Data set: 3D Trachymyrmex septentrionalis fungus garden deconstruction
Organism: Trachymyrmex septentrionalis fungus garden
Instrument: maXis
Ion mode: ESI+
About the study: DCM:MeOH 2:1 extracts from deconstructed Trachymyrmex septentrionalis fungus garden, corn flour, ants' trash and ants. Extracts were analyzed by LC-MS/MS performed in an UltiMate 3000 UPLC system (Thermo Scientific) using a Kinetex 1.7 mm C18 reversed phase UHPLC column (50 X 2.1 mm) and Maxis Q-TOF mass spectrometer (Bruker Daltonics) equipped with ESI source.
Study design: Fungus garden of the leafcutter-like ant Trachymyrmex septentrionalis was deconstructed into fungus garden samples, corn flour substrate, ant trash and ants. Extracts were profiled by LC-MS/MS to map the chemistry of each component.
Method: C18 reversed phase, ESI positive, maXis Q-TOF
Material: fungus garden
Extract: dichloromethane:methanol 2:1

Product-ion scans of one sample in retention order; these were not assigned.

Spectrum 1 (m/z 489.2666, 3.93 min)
strong (>30%): 489.2676 275.1096
medium (5-30%): 471.2582 276.1123 217.1045
weak (<5%): 487.2489 473.2426 472.2778 472.2568 453.2420 432.2634 431.2619 415.1886 291.0738 265.0971 221.0667 195.0562 109.1005

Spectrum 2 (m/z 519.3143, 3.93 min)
strong (>30%): 519.3133 319.1354
medium (5-30%): 517.3087 502.3082 501.3032 320.1390 305.1584
weak (<5%): 517.3571 516.3022 503.3064 461.3094 419.2411 306.1636 284.1784 261.1347 227.1030 123.1199 102.0915

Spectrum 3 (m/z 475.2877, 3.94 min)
strong (>30%): 475.2870 457.2770 275.1103
medium (5-30%): 458.2789 440.2699 439.2658 276.1145 261.1306
weak (<5%): 417.2807 399.2718 383.2040 277.1148 217.1057

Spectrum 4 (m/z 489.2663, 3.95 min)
strong (>30%): 489.2662 275.1094
medium (5-30%): 471.2511 431.2621 311.2394 276.1157 267.0622 249.0555 138.0237 120.9966 109.1031
weak (<5%): 472.2585 453.3310 303.1156 250.0385 245.1920 204.0328 171.1180

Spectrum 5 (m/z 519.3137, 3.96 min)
strong (>30%): 519.3154 319.1353
medium (5-30%): 501.3018 320.1428 305.1555
weak (<5%): 517.3051 503.3101 502.3036 499.3057 478.3141 443.2970 419.2494 329.1804 261.1322 199.0893 198.1826 145.0448 110.0718

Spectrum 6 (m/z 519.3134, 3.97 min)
strong (>30%): 519.3137 501.3040 319.1369
medium (5-30%): 502.3057 320.1390 305.1576
weak (<5%): 503.3088 483.2950 461.3101 443.2937 261.1287

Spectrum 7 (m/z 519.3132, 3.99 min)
strong (>30%): 519.3128 501.3023 319.1362
medium (5-30%): 502.3076 484.2935 483.2920 320.1392
weak (<5%): 503.3075 461.3073 443.2993 427.2302 261.1291

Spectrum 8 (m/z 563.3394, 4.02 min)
strong (>30%): 563.3392 545.3282 363.1616
medium (5-30%): 546.3320 364.1658
weak (<5%): 561.3914 561.3389 561.2780 547.3442 527.3201 505.3286 487.3254 363.1138 349.1790 305.1591 184.0710 147.1227 130.0521

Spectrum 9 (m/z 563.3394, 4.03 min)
strong (>30%): 563.3395 545.3309 363.1625
medium (5-30%): 546.3317 527.3172 364.1660
weak (<5%): 561.3194 547.3347 529.3340 528.3226 505.3375 487.3172 471.2582 469.3150 305.1578 184.0730

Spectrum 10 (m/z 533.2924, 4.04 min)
strong (>30%): 533.2941 319.1346
medium (5-30%): 515.2826 431.2016 320.1379 261.1325
weak (<5%): 531.2846 516.2944 497.2717 492.2884 475.2915 459.2164 433.2197 432.2091 414.1955 247.0857 198.1857 189.1322

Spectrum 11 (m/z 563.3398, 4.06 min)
strong (>30%): 563.3383 363.1610
medium (5-30%): 546.3358 545.3290 527.3168 364.1630
weak (<5%): 561.3123 528.3267 505.3297 487.3304 473.2148 349.1840 337.1604 305.1587 281.0734 233.1685 184.0909 143.1165

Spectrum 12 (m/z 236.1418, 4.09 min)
strong (>30%): 142.1237 136.0546
medium (5-30%): 191.0759 185.0575 179.1176 162.0667 161.1307 152.0377 145.0500 143.1248 138.0528 128.0281 109.0694 107.0512
weak (<5%): 203.1410 169.0081 114.0944 97.0683

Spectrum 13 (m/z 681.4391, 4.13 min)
strong (>30%): 681.4376
weak (<5%): 622.0265 618.2345 497.2838 448.1616 402.7998 397.2005 340.7065 294.9817 263.1257 249.1595 235.0710 203.0741 183.1516 157.1009 132.0829 127.0791 110.0732

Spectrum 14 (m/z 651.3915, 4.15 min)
strong (>30%): 651.3926
medium (5-30%): 649.3710 634.3790 633.3804 451.2107
weak (<5%): 615.3734 593.3815 549.3648 485.2923 452.2218 393.2069 291.1952 268.0968 237.1468 209.1251 145.0997 126.0907 103.0412

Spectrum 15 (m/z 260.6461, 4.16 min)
strong (>30%): 235.1331 185.0996 177.1274 170.0766
medium (5-30%): 236.1339 229.0875 202.1072 199.1131 189.1275 187.0910 186.1070 178.1301 157.0652 145.0540 127.0330 126.0248 107.0525 102.0940

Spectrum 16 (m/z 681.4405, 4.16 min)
strong (>30%): 681.4378
medium (5-30%): 679.3924 622.0405 552.1848 423.1990 386.0269 299.2002 293.2125 249.1244 232.0959 192.0755 187.1054 186.1306 186.1060 179.0554 136.0774 114.0953 102.0575

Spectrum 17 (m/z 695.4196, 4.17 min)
strong (>30%): 695.4188
medium (5-30%): 677.4127 495.2446
weak (<5%): 693.3896 693.3489 692.3592 679.4127 678.4069 660.3989 659.3815 647.3209 619.4157 549.8515 527.3074 496.2453 453.5157 184.0803 172.0439

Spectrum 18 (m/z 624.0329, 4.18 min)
strong (>30%): 622.0295
medium (5-30%): 540.0063 477.9891
weak (<5%): 624.0345 558.0186 475.9934 455.9870 393.9704

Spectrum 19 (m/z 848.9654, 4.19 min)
strong (>30%): 512.3096 400.2279 399.2235 300.1563
medium (5-30%): 686.3223 615.2797 513.2920 500.3070 393.2518 337.1693 312.1961 301.1576 294.1768 272.1606 211.1449 201.0980 173.1285 169.1345

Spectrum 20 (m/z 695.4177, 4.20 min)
strong (>30%): 695.4182
medium (5-30%): 678.4095 677.4032 622.0352 495.2377 475.2447 389.2249 319.1566 276.1026 244.1095 230.1469 229.1525 213.1277 212.1252 205.0927 184.0761 173.1048 166.0474

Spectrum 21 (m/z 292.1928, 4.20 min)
strong (>30%): 202.1075 145.0499
medium (5-30%): 284.1914 258.1670 245.1484 230.1016 228.1263 227.1378 216.1233 209.1168 203.1137 186.1084 180.1027 160.0748 131.0907 127.0373 123.1191 102.0949

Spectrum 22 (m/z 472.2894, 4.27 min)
strong (>30%): 457.2762 275.1107 258.1714 216.1236
medium (5-30%): 472.2953 399.2687 371.2167 324.2188 284.1863 259.1732 242.1357 217.1247 202.1084 201.1136 183.1739 123.1180 109.1051 101.0266

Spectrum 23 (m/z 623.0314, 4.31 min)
strong (>30%): 623.0320 558.0173 540.0056 477.9894
medium (5-30%): 541.0086 475.9927 457.9832 455.9865 415.9723 413.9771 393.9702 351.9590 331.9539 289.9431
weak (<5%): 353.9568 290.9268 287.9478 269.9366

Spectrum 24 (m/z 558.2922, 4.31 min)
strong (>30%): 426.2488 408.2394
medium (5-30%): 427.2529 409.2414 198.1253
weak (<5%): 558.2930 428.2509 410.2462 380.2405 216.1212 184.0733

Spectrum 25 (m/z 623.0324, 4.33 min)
strong (>30%): 623.0318 558.0165 540.0056 477.9895
medium (5-30%): 541.0085 475.9940 457.9832 455.9860 415.9737 413.9774 393.9704 351.9589 331.9538 289.9431
weak (<5%): 478.9872 395.9633 291.9373 287.9475

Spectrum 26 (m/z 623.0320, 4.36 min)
strong (>30%): 623.0319 558.0166 540.0059 477.9890
medium (5-30%): 541.0096 475.9922 457.9834 455.9875 415.9728 413.9758 393.9694 353.9540 351.9583 331.9535 289.9440
weak (<5%): 478.9856 333.9492 291.9383

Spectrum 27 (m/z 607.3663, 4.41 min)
strong (>30%): 590.3594 589.3560 451.2153 407.1890 353.2314 201.1259
medium (5-30%): 605.3440 550.3318 549.3405 531.3336 433.2141 408.2084 393.2019 331.1820 213.1236 202.1323 185.1026 184.0660

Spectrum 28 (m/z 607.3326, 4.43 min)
strong (>30%): 607.3363
medium (5-30%): 589.3514 549.3202 452.2215 451.2121 407.1903 201.1243
weak (<5%): 605.3166 590.3549 589.2967 574.3429 551.3637 550.3473 549.3502 408.1958 393.2150 375.2311 342.2170

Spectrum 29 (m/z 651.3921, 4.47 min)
strong (>30%): 651.3892
medium (5-30%): 633.3787 451.2202
weak (<5%): 649.3761 634.3851 595.3875 594.3823 593.3816 575.3857 495.2461 452.2176 365.2000 325.0473 295.0236 249.1206 203.1057 183.1722 176.0498

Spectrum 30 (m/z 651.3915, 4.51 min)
strong (>30%): 651.3920
medium (5-30%): 649.3789 633.3779 451.2144
weak (<5%): 593.3885 581.1403 500.2451 481.2357 393.1953 298.1997 248.1137 234.1331 232.0412 218.0337 197.1278 185.0993 147.1032 115.0445

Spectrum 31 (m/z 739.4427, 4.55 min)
strong (>30%): 739.4421
medium (5-30%): 737.3399 721.4430 539.2722 367.1908 250.0743 205.1609 184.0710 118.1101
weak (<5%): 590.2631 370.1851 353.1824 338.2652 263.2357 246.0503 224.1088 214.1552 120.0788

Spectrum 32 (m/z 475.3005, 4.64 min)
strong (>30%): 473.2756 275.1106 181.1604
medium (5-30%): 475.2986 415.2654 317.2250 271.1561 241.1579 215.1417 207.0997 191.1374 187.1184 175.1110 173.1366 165.1276 139.1163 111.0807 96.0519

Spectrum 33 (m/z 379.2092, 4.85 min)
strong (>30%): 247.0933
medium (5-30%): 379.2110 356.2098 339.2239 286.1022 279.1256 261.1126 236.1658 217.0987 215.1410 206.0397 202.1086 193.0847 154.1355 147.1035 133.0978 127.0334 123.1151

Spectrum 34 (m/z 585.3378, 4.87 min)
strong (>30%): 216.1231
medium (5-30%): 585.3314 371.2161 349.1991 324.2115 217.1256 202.1086 159.0641 123.1190 102.0942
weak (<5%): 563.2935 558.0182 397.2331 353.2356 257.1185 242.1322 176.0913 115.0405

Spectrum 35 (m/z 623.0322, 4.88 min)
strong (>30%): 623.0324 558.0174 540.0054 477.9887
medium (5-30%): 559.0185 541.0078 478.9864 475.9940 457.9826 455.9863 415.9724 413.9774 393.9707 353.9568 351.9587 331.9532 289.9433 287.9462

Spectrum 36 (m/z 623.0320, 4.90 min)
strong (>30%): 623.0324 558.0173 540.0048 477.9888
medium (5-30%): 541.0096 478.9888 475.9938 457.9834 455.9872 415.9739 413.9742 393.9702 353.9560 351.9594 331.9545 289.9443
weak (<5%): 287.9478 269.9362

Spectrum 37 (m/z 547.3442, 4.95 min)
strong (>30%): 547.3450 529.3347 363.1629
medium (5-30%): 530.3376 489.3398 364.1672
weak (<5%): 531.3438 490.3437 471.3304 365.1658 305.1565 261.1459 224.0370

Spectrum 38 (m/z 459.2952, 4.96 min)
strong (>30%): 459.2928 441.2836 275.1100
medium (5-30%): 442.2823 383.2742 276.1135 186.0758
weak (<5%): 283.1689 277.1214 217.1066 189.0919 173.1361

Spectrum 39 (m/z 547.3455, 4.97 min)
strong (>30%): 547.3448 529.3345 363.1629
medium (5-30%): 531.3588 530.3377 489.3376 364.1644 305.1591
weak (<5%): 545.2789 490.3422 471.3266 389.1613 365.1688 252.0378 224.0349 184.0754

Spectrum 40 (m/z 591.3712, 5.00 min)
strong (>30%): 591.3721 573.3604
medium (5-30%): 574.3649 407.1883
weak (<5%): 575.3621 534.3634 533.3630 515.3531 409.1916 408.1947 349.1780

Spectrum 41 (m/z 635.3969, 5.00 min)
strong (>30%): 635.3981
medium (5-30%): 618.3923 617.3878 451.2164
weak (<5%): 619.3898 577.3906 559.3847 452.2228 393.2060

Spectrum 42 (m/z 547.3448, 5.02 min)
strong (>30%): 547.3444 529.3342 363.1620
medium (5-30%): 545.2703 530.3371 489.3372 364.1667
weak (<5%): 531.3405 490.3471 472.3394 471.3308 365.1665 305.1579

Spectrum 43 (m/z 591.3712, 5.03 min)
strong (>30%): 591.3715 573.3604
medium (5-30%): 574.3645 407.1885
weak (<5%): 575.3676 534.3707 533.3681 516.3564 515.3564 408.1922 349.1844 239.1417

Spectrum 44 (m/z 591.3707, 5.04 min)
strong (>30%): 591.3707 573.3603
medium (5-30%): 574.3638 533.3616 407.1886
weak (<5%): 575.3621 534.3696 515.3535 409.1929 408.1921 398.2311 349.1805 285.1471 239.1387

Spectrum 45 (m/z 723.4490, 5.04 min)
strong (>30%): 723.4515
medium (5-30%): 705.4415
weak (<5%): 707.4489 706.4432 665.4468 539.2707 413.1855 395.1681 380.2119 379.2093 365.1978 277.2198 198.1213 184.0717 103.0412

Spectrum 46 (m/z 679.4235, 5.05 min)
strong (>30%): 679.4241
medium (5-30%): 661.4161
weak (<5%): 677.4072 663.4227 662.4222 623.4207 621.4177 495.2404

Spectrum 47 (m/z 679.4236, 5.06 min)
strong (>30%): 679.4242
medium (5-30%): 661.4125
weak (<5%): 663.4203 662.4166 622.4180 621.4207 603.4114 496.2489 495.2413

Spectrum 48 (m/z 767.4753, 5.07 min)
strong (>30%): 767.4746
medium (5-30%): 749.4624
weak (<5%): 750.4827 710.4713 709.4655 701.3962 622.0306 583.2985 311.0742 277.1749 251.0899 228.1452 200.1413 147.0615 133.0854 127.0348 113.0661 103.0416

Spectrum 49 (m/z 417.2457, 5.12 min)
strong (>30%): 417.2447 133.0857 103.0426
medium (5-30%): 388.7487 341.2072 275.1994 261.0646 260.0932 239.1469 235.0568 207.0969 202.1065 177.1113 121.1073 111.1191 109.0681 103.0786 95.0851

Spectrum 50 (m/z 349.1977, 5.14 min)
strong (>30%): 349.1976 209.0778
medium (5-30%): 331.1546 273.1064 267.1186 255.0854 247.0893 231.0553 210.0814 202.1129 201.1295 193.0422 189.0435 167.0385 165.0508 161.1025 145.0531 105.0726

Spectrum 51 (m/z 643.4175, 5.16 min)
strong (>30%): 333.2031
medium (5-30%): 335.2181 334.2065

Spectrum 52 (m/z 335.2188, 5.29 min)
strong (>30%): 335.2143
medium (5-30%): 333.1964 331.2014 317.2077 295.1908 230.9815 202.1106 185.0899 180.1345 176.1382 172.0876 157.0636 147.0833 145.0482 123.1188 112.0913 102.0921 101.0247

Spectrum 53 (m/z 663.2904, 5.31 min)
strong (>30%): 337.2729
medium (5-30%): 367.1801 355.1877 349.1920 338.2770 335.2202 334.2036 333.2017
weak (<5%): 371.2069 368.1816 349.1703 347.1824 339.2780 263.2375 155.0138 135.1171 109.1024 95.0880

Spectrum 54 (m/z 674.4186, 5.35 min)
strong (>30%): 349.1978 261.1098
medium (5-30%): 350.2011 262.1132 245.0828
weak (<5%): 351.2126 347.1833 331.1864 263.1194 233.1145

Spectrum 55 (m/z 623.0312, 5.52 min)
strong (>30%): 623.0318 558.0161 540.0064 477.9890
medium (5-30%): 541.0110 475.9932 455.9865 415.9730 413.9750 393.9695 351.9566 331.9522 318.2993 289.9427
weak (<5%): 457.9799 373.9633 290.9257 287.9468

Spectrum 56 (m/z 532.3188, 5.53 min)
strong (>30%): 488.3286 429.2565 127.0330
medium (5-30%): 490.3255 489.3271 445.2485 430.2623 303.2317 228.0804 186.1046 185.0980 184.0876 179.1043 175.0863 171.0248 143.0278 133.1039 128.0358

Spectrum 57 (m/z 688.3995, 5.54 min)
strong (>30%): 200.0856 198.1242 154.1346
medium (5-30%): 688.3990 646.4158 645.4039 644.4082 365.1606 363.2113 318.3023 245.0824 244.0764 201.0879 199.1263 155.1375 95.0631
weak (<5%): 202.0939 141.0121

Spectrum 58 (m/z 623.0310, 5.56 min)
strong (>30%): 623.0323 558.0165 540.0061 477.9895
medium (5-30%): 541.0059 475.9945 455.9864 415.9734 413.9787 393.9713 351.9589 331.9546 289.9430
weak (<5%): 478.9851 457.9824 290.9284 287.9462 269.9366

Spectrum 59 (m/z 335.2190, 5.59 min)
strong (>30%): 335.2199
medium (5-30%): 325.2234 218.0792 202.1082 186.1066 185.1022 169.1024 169.0822 157.1184 148.0365 145.1027 145.0482 135.1169 133.1018 123.1163 121.1003 114.0926 95.0866

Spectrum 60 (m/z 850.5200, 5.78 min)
strong (>30%): 542.3207 483.2471 146.9829
medium (5-30%): 543.3226 484.2508 359.2572 337.2734
weak (<5%): 545.2703 544.3207 485.2491 338.2784 184.0726 164.9935

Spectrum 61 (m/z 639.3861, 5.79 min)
strong (>30%): 331.1873
medium (5-30%): 333.2020 332.1920
weak (<5%): 334.2054

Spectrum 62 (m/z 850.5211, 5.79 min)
strong (>30%): 543.3257 542.3204 483.2480 146.9820
medium (5-30%): 544.3221 484.2489 359.2467 338.2730 337.2732 184.0749
weak (<5%): 545.2576 522.2557 485.2599 439.2061 391.2452 331.1937 164.9920 146.9587

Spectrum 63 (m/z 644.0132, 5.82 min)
strong (>30%): 335.2226 333.2041 203.0821
medium (5-30%): 543.3320 499.2972 472.2849 350.2194 336.2195 334.2094 332.1441 331.1884 325.2140 313.1853 312.0316 257.0394 204.0858 184.0775 157.0722

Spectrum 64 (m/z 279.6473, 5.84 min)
strong (>30%): 184.0739
medium (5-30%): 258.0426 244.0272 240.2727 240.1023 228.9765 216.9783 202.1056 198.9657 185.0736 156.0133 149.0215 145.0551 142.1201 133.1022 104.1091
weak (<5%): 253.1227 157.0144

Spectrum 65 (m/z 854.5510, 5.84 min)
strong (>30%): 542.3203 483.2453 104.1085
medium (5-30%): 544.3316 543.3181 542.2659 484.2506 184.0755 146.9856
weak (<5%): 485.2431 473.1814 466.2108 465.2644 457.2476 377.2239 337.2682 307.2034 226.1558

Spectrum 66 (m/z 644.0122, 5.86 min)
strong (>30%): 335.2183 230.0955 186.1094
medium (5-30%): 644.0063 602.0162 581.4280 580.4229 521.3589 503.3372 377.3153 341.1751 338.2776 336.2266 333.2099 202.1093 185.1001 184.0669 145.0454

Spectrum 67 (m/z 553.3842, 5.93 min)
strong (>30%): 381.2743
medium (5-30%): 382.2776 353.2751 309.2894 308.2744 307.2852 306.2077 268.1899 224.2010 222.1840 205.0977 194.1167 185.0933 184.0739 182.1588 168.1769 166.1225 142.1238

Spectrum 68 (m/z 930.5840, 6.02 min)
strong (>30%): 496.3389 184.0732
medium (5-30%): 497.3420 478.3298 104.1078
weak (<5%): 498.3462 498.3035 497.2861 479.3329 457.2346 313.2745 258.1110 185.0778

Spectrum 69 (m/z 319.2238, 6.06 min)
strong (>30%): 319.2229
medium (5-30%): 317.1712 302.1958 301.2182 300.3185 296.1242 231.0923 218.0690 215.1380 207.1052 202.1068 190.0957 177.0922 167.0891 156.0190 154.0216 105.0651 95.0906

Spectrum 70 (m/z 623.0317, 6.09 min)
strong (>30%): 623.0327 558.0156 540.0048 477.9890
medium (5-30%): 541.0077 475.9933 457.9831 455.9868 415.9695 413.9764 393.9694 353.9550 351.9605 331.9521 289.9426
weak (<5%): 559.0200 395.9667 291.9363

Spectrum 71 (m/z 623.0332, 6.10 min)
strong (>30%): 623.0323 558.0165 540.0057 477.9903
medium (5-30%): 541.0090 475.9923 455.9882 415.9720 413.9763 393.9697 351.9582 331.9541 290.9272 289.9428 287.9457
weak (<5%): 395.9660 353.9572 269.9393

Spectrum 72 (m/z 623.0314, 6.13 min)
strong (>30%): 623.0313 540.0060 477.9891
medium (5-30%): 558.0182 541.0060 475.9916 457.9812 455.9883 415.9741 413.9765 393.9701 351.9612 331.9536 289.9430
weak (<5%): 478.9855 391.9733 373.9646 291.9388

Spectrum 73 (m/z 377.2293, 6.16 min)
strong (>30%): 377.2275
medium (5-30%): 345.2074 339.1880 333.1737 313.1743 202.1079 157.1013
weak (<5%): 351.1735 346.2047 336.2540 326.2319 255.2428 246.1354 235.1486 211.1419 184.0685 171.1278 145.0525

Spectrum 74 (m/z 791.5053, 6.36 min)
strong (>30%): 497.2869
medium (5-30%): 499.2947 498.2897 371.2196 184.0746
